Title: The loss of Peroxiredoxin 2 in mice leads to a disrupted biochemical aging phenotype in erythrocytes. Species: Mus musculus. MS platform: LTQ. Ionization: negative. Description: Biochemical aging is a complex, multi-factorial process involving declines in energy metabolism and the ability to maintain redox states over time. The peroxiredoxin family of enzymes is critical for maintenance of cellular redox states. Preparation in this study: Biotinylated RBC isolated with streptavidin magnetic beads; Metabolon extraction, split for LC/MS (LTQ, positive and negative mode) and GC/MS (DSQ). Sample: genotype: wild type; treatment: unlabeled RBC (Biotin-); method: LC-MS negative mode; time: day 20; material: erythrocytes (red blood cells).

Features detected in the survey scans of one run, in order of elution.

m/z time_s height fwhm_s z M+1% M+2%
294.2 317 3.6e3 8 - - -
246.1 317 2.8e3 8 - - -
352.3 317 2.4e3 5 - - -
594.1 317 1.5e3 4 - - -
441.4 317 1.3e4 3 - - -
334.4 317 1.1e4 4 - - -
440.3 317 1.1e4 3 - - -
392.2 317 9.0e3 5 - - -
379.1 317 8.6e3 2 - - -
208.3 317 6.2e3 2 - - -
491.3 317 6.0e3 3 - - -
611.7 317 5.7e3 3 - - -
766.4 317 5.7e3 3 - - -
526.3 317 5.6e3 3 - - -
290.3 317 4.7e3 4 - - -
469.5 317 4.2e3 4 - - -
539.6 317 3.9e3 6 - - -
698.4 317 3.6e3 3 - - -
576.2 317 3.1e3 3 - - -
812.4 317 3.1e3 4 - - -
288.4 318 1.1e4 2 - - -
108.1 318 1.0e4 2 - - -
610.0 318 8.9e3 2 1 62 -
377.9 318 8.8e3 1 - - -
498.4 318 8.7e3 5 - - -
401.1 318 8.6e3 5 - - -
562.1 318 8.6e3 2 - - -
821.4 318 8.3e3 2 - - -
494.8 318 7.7e3 2 - - -
846.5 318 7.7e3 3 - - -
529.0 318 6.6e3 3 - - -
176.4 318 6.4e3 4 - - -
686.1 318 6.1e3 2 - - -
363.2 318 6.0e3 2 - - -
837.1 318 6.0e3 3 - - -
874.2 318 6.0e3 3 - - -
245.1 318 5.5e3 5 - - -
154.3 318 4.8e3 5 - - -
477.2 318 4.8e3 6 - - -
203.1 318 4.4e3 6 - - -
528.2 318 3.8e3 5 - - -
577.3 318 3.4e3 8 - - -
590.3 318 2.4e3 5 - - -
520.6 318 1.2e4 3 1 31 -
541.4 318 1.0e4 2 - - -
540.4 318 9.0e3 3 - - -
125.1 318 8.1e3 6 - - -
308.3 318 8.1e3 3 - - -
857.5 318 7.6e3 3 - - -
463.8 318 7.3e3 3 - - -
192.3 318 6.7e3 3 - - -
368.5 318 6.7e3 3 - - -
182.2 318 6.6e3 13 - - -
596.3 318 6.4e3 7 - - -
501.2 318 6.0e3 3 - - -
362.0 318 5.8e3 4 - - -
147.2 318 5.0e3 5 - - -
763.3 318 4.0e3 3 - - -
515.9 318 4.0e3 4 - - -
615.7 318 3.6e3 3 - - -
705.8 318 3.3e3 3 - - -
882.2 318 2.9e3 3 - - -
651.2 318 2.6e3 4 - - -
508.2 318 2.1e3 4 - - -
806.6 318 1.9e3 4 - - -
834.4 318 1.0e4 3 - - -
776.0 318 9.3e3 2 - - -
485.9 318 8.5e3 2 - - -
363.6 318 7.3e3 5 - - -
515.2 318 6.6e3 4 - - -
140.1 318 4.5e3 3 - - -
361.4 318 4.3e3 3 - - -
342.3 318 4.2e3 8 - - -
514.0 318 3.5e3 5 - - -
668.5 318 3.1e3 4 - - -
622.5 318 2.8e3 3 - - -
617.3 318 2.2e3 2 - - -
110.2 318 2.2e3 8 - - -
525.3 318 2.1e3 4 - - -
587.5 318 1.8e3 3 - - -
282.4 319 1.0e4 12 - - -
141.2 319 7.1e3 4 - - -
388.2 319 5.2e3 4 - - -
556.2 319 2.8e3 8 - - -
778.4 319 2.7e3 5 - - -
458.0 319 9.7e3 2 - - -
485.2 319 6.8e3 9 - - -
430.2 319 4.0e3 6 - - -
568.2 319 3.7e3 4 - - -
567.1 319 2.5e3 2 - - -
677.6 319 2.4e3 4 - - -
364.3 320 9.8e3 4 - - -
343.2 320 8.4e3 4 - - -
340.5 320 7.4e3 5 - - -
473.3 320 6.8e3 2 - - -
263.3 320 6.0e3 8 - - -
370.5 320 6.0e3 4 - - -
492.7 320 5.8e3 4 - - -
512.1 320 5.8e3 2 - - -
448.6 320 5.7e3 2 - - -
642.2 320 4.5e3 3 - - -
534.8 320 3.7e3 5 - - -
128.2 320 3.5e3 16 - - -
432.2 320 3.5e3 2 - - -
142.2 320 3.0e3 2 - - -
869.3 320 2.9e3 4 - - -
134.3 320 1.1e4 18 - - -
228.2 320 1.0e4 2 - - -
502.3 320 7.7e3 6 - - -
329.6 320 7.6e3 3 - - -
371.5 320 7.5e3 4 - - -
471.1 320 7.2e3 2 - - -
512.7 320 6.9e3 4 - - -
266.3 320 5.6e3 2 - - -
536.2 320 4.4e3 4 - - -
553.6 320 3.4e3 2 - - -
137.1 320 1.1e4 26 - - -
818.0 320 8.8e3 3 - - -
487.3 320 8.8e3 5 - - -
539.2 320 7.7e3 4 - - -
470.4 320 7.2e3 4 - - -
208.1 320 7.1e3 3 - - -
148.2 320 6.1e3 3 - - -
672.2 320 4.8e3 4 - - -
586.5 320 4.4e3 3 - - -
322.3 320 4.3e3 4 - - -
196.2 320 3.6e3 9 - - -
563.1 320 3.0e3 2 - - -
602.5 320 1.3e3 3 - - -
841.9 321 1.2e4 2 - - -
809.2 321 1.2e4 3 - - -
504.7 321 1.2e4 6 - - -
321.4 321 1.1e4 3 - - -
314.3 321 1.1e4 3 - - -
376.3 321 9.9e3 2 - - -
573.2 321 9.4e3 2 - - -
367.1 321 9.2e3 2 - - -
861.7 321 7.9e3 5 - - -
114.2 321 7.8e3 3 - - -
594.2 321 7.7e3 4 - - -
174.2 321 7.7e3 7 - - -
790.2 321 7.3e3 3 - - -
528.7 321 7.0e3 4 - - -
204.3 321 5.2e3 3 - - -
558.3 321 4.2e3 4 - - -
450.5 321 3.7e3 6 - - -
156.2 321 3.5e3 6 - - -
529.5 321 1.1e4 3 - - -
901.8 321 1.0e4 3 1 85 -
695.6 321 9.1e3 3 - - -
637.4 321 8.6e3 3 - - -
821.4 321 8.2e3 2 - - -
176.1 321 6.4e3 6 - - -
700.4 321 5.1e3 2 - - -
350.2 321 4.7e3 3 - - -
408.0 321 4.3e3 3 - - -
673.4 321 3.9e3 4 - - -
563.9 321 3.9e3 4 - - -
739.3 321 3.6e3 2 - - -
972.2 321 3.1e3 2 - - -
126.2 321 2.8e3 5 - - -
440.4 322 1.2e4 3 - - -
451.4 322 1.1e4 4 - - -
217.2 322 9.1e3 3 - - -
375.2 322 8.7e3 5 - - -
557.2 322 7.1e3 1 - - -
582.6 322 6.8e3 4 - - -
244.2 322 5.6e3 7 - - -
393.3 322 5.6e3 8 - - -
878.2 322 5.4e3 4 - - -
377.3 322 5.3e3 6 - - -
574.6 322 3.0e3 2 - - -
797.6 322 2.9e3 5 - - -
843.5 322 2.4e3 3 - - -
287.2 322 1.2e4 2 - - -
109.1 322 8.4e3 11 - - -
653.4 322 6.4e3 2 - - -
288.7 322 5.4e3 2 - - -
468.5 322 4.6e3 6 - - -
496.4 322 9.6e3 4 - - -
476.3 322 7.2e3 3 - - -
111.1 322 6.8e3 4 - - -
363.2 322 6.6e3 4 - - -
622.7 322 6.2e3 3 - - -
524.6 322 4.3e3 5 - - -
432.7 322 3.8e3 2 - - -
276.3 322 3.1e3 3 - - -
562.6 322 2.4e3 2 - - -
361.2 323 7.9e3 5 - - -
265.3 323 7.0e3 6 - - -
195.2 323 5.2e3 6 - - -
611.6 323 3.6e3 3 - - -
685.2 323 2.4e3 3 - - -
424.4 323 7.8e3 5 - - -
647.7 323 6.9e3 6 - - -
169.2 323 5.9e3 19 - - -
204.9 323 5.6e3 4 - - -
878.8 323 4.3e3 4 - - -
450.8 323 3.8e3 3 - - -
624.1 323 2.9e3 9 - - -
390.4 323 2.9e3 4 - - -
842.2 323 2.3e3 2 - - -
401.1 323 8.5e3 3 - - -
566.3 323 5.4e3 4 - - -
203.2 323 4.8e3 6 - - -
414.4 323 4.6e3 2 - - -
521.2 323 4.6e3 6 - - -
289.4 323 4.1e3 5 - - -
234.4 323 4.0e3 3 - - -
202.3 323 3.5e3 3 - - -
674.3 323 3.0e3 2 - - -
515.7 323 2.7e3 5 - - -
890.6 323 1.5e3 3 - - -
453.4 324 1.3e4 2 - - -
381.4 324 1.1e4 3 - - -
527.3 324 8.9e3 1 - - -
467.4 324 7.8e3 3 - - -
528.3 324 6.8e3 2 - - -
286.5 324 5.7e3 3 - - -
428.4 324 4.9e3 4 - - -
858.6 324 4.6e3 4 - - -
519.5 324 4.1e3 7 - - -
588.0 324 4.1e3 3 - - -
469.5 324 4.0e3 3 - - -
262.3 324 3.6e3 3 - - -
389.0 324 1.1e4 3 - - -
418.5 324 9.2e3 5 - - -
471.3 324 8.1e3 1 - - -
335.3 324 5.6e3 4 - - -
819.2 324 5.4e3 3 - - -
637.8 324 4.6e3 3 - - -
193.2 324 4.3e3 7 - - -
160.1 324 3.8e3 3 - - -
684.3 324 3.0e3 4 - - -
600.4 324 2.7e3 4 - - -
218.2 324 2.6e3 4 - - -
668.4 324 2.0e3 4 - - -
531.3 325 1.1e4 3 - - -
365.4 325 1.1e4 4 - - -
307.3 325 9.4e3 3 - - -
857.3 325 8.0e3 3 - - -
456.3 325 7.3e3 7 - - -
554.5 325 7.1e3 5 - - -
310.3 325 6.6e3 4 - - -
856.2 325 4.7e3 3 - - -
436.6 325 3.7e3 5 - - -
709.5 325 3.6e3 3 - - -
657.0 325 2.9e3 4 - - -
142.1 325 2.2e3 3 - - -
653.2 325 7.8e3 2 - - -
369.0 325 6.9e3 2 - - -
660.7 325 6.2e3 4 - - -
516.4 325 5.6e3 5 - - -
506.0 325 4.9e3 3 - - -
688.1 325 4.0e3 5 - - -
100.2 325 3.8e3 5 - - -
268.7 325 1.1e4 1 - - -
413.2 325 9.8e3 4 - - -
300.5 325 9.6e3 2 - - -
235.2 325 9.5e3 3 - - -
476.7 325 7.9e3 3 - - -
431.4 325 7.3e3 4 - - -
570.7 325 5.9e3 5 - - -
463.5 325 5.2e3 5 - - -
598.5 325 4.0e3 2 - - -
192.2 325 4.0e3 2 - - -
724.4 325 3.3e3 3 - - -
655.5 325 3.3e3 3 - - -
526.5 325 3.1e3 4 - - -
499.2 326 1.3e4 3 - - -
420.4 326 1.0e4 12 - - -
342.6 326 8.6e3 3 - - -
882.0 326 8.4e3 2 - - -
258.6 326 7.5e3 2 - - -
479.4 326 6.7e3 6 - - -
194.2 326 6.0e3 6 - - -
433.4 326 5.8e3 6 - - -
768.4 326 4.8e3 3 - - -
689.6 326 4.5e3 6 - - -
658.4 326 2.9e3 6 - - -
224.2 326 2.7e3 4 - - -
606.2 326 1.2e4 1 - - -
607.1 326 1.2e4 2 - - -
356.8 326 1.0e4 3 - - -
396.3 326 1.0e4 1 - - -
349.4 326 1.0e4 3 - - -
393.7 326 8.6e3 4 - - -
398.3 326 8.2e3 3 - - -
415.2 326 8.1e3 6 - - -
432.3 326 8.0e3 4 - - -
358.3 326 8.0e3 3 - - -
690.4 326 7.2e3 4 - - -
610.2 326 6.4e3 5 - - -
458.3 326 6.0e3 6 - - -
788.8 326 5.9e3 3 - - -
835.5 326 5.8e3 3 - - -
460.3 326 5.7e3 7 - - -
434.4 326 5.3e3 5 - - -
618.8 326 4.4e3 3 - - -
732.5 326 4.3e3 4 - - -
590.7 326 3.5e3 6 - - -
725.5 326 3.3e3 3 - - -
493.6 326 3.2e3 4 - - -
367.3 326 1.2e4 4 - - -
443.2 326 7.9e3 7 - - -
500.4 326 7.4e3 4 - - -
581.8 326 7.2e3 3 - - -
628.7 326 6.0e3 6 - - -
128.3 326 5.3e3 8 - - -
824.6 326 5.1e3 3 - - -
534.4 326 4.9e3 2 - - -
130.2 326 4.8e3 15 - - -
812.5 326 4.3e3 4 - - -
595.1 326 4.2e3 7 - - -
641.4 326 4.0e3 3 - - -
503.3 326 3.4e3 11 - - -
693.6 326 3.2e3 3 - - -
441.3 327 1.1e4 3 - - -
400.2 327 9.8e3 6 - - -
570.2 327 9.1e3 2 - - -
261.2 327 7.8e3 7 - - -
360.4 327 6.7e3 8 - - -
390.3 327 4.9e3 6 - - -
478.4 327 4.7e3 6 - - -
322.4 327 4.4e3 3 - - -
120.2 327 3.9e3 8 - - -
621.8 327 3.8e3 5 - - -
767.4 327 3.2e3 4 - - -
362.5 327 3.2e3 3 - - -
716.3 327 2.3e3 4 - - -
337.3 327 1.2e4 4 - - -
636.8 327 9.8e3 2 - - -
471.4 327 7.6e3 1 - - -
496.4 327 6.2e3 2 - - -
644.7 327 5.3e3 3 - - -
848.1 327 4.6e3 3 - - -
775.7 327 4.0e3 4 - - -
708.2 327 3.6e3 2 - - -
859.9 327 3.5e3 2 - - -
515.6 327 3.2e3 2 - - -
378.4 328 1.1e4 5 - - -
413.9 328 9.8e3 2 - - -
647.8 328 9.7e3 2 - - -
358.7 328 6.6e3 4 - - -
370.4 328 5.9e3 3 - - -
580.5 328 5.7e3 2 - - -
449.4 328 4.8e3 7 - - -
497.6 328 4.4e3 4 - - -
466.4 328 4.3e3 6 - - -
695.1 328 4.3e3 6 - - -
676.3 328 4.2e3 5 - - -
592.8 328 4.0e3 4 - - -
778.4 328 3.9e3 7 - - -
238.3 328 3.1e3 4 - - -
455.4 328 9.1e3 2 - - -
383.3 328 8.5e3 2 - - -
664.5 328 7.8e3 2 1 56 -
493.2 328 6.7e3 4 - - -
442.3 328 6.7e3 6 - - -
465.3 328 6.5e3 6 - - -
622.6 328 4.9e3 5 - - -
593.9 328 4.1e3 6 - - -
673.9 328 2.8e3 5 - - -
579.4 328 2.6e3 7 - - -
703.4 328 2.1e3 3 - - -
566.9 328 1.5e3 3 - - -
278.3 328 1.2e4 3 - - -
392.6 328 1.1e4 16 - - -
187.2 328 1.1e4 8 - - -
719.6 328 9.9e3 4 - - -
549.6 328 7.3e3 5 - - -
386.2 328 7.3e3 4 - - -
550.6 328 7.1e3 3 - - -
160.5 328 6.3e3 3 - - -
750.4 328 5.8e3 6 - - -
480.5 328 5.2e3 4 - - -
310.6 328 5.1e3 8 - - -
721.6 328 4.8e3 3 - - -
588.1 328 4.4e3 6 - - -
674.6 328 3.7e3 4 - - -
693.1 328 3.1e3 3 1 66 -
673.2 328 2.2e3 4 - - -
427.4 329 1.0e4 1 - - -
388.2 329 6.0e3 2 - - -
430.3 329 6.0e3 7 - - -
111.1 329 5.4e3 4 - - -
312.6 329 5.0e3 2 - - -
375.8 329 4.7e3 3 - - -
408.2 329 4.4e3 5 - - -
670.5 329 4.4e3 3 - - -
530.3 329 4.2e3 1 - - -
732.7 329 4.1e3 4 - - -
663.7 329 3.4e3 4 - - -
734.5 329 3.2e3 4 - - -
140.4 329 3.0e3 5 - - -
218.2 329 2.2e3 3 - - -
830.0 329 2.2e3 3 - - -
431.3 329 1.3e4 3 - - -
423.9 329 1.1e4 5 - - -
858.2 329 1.0e4 2 - - -
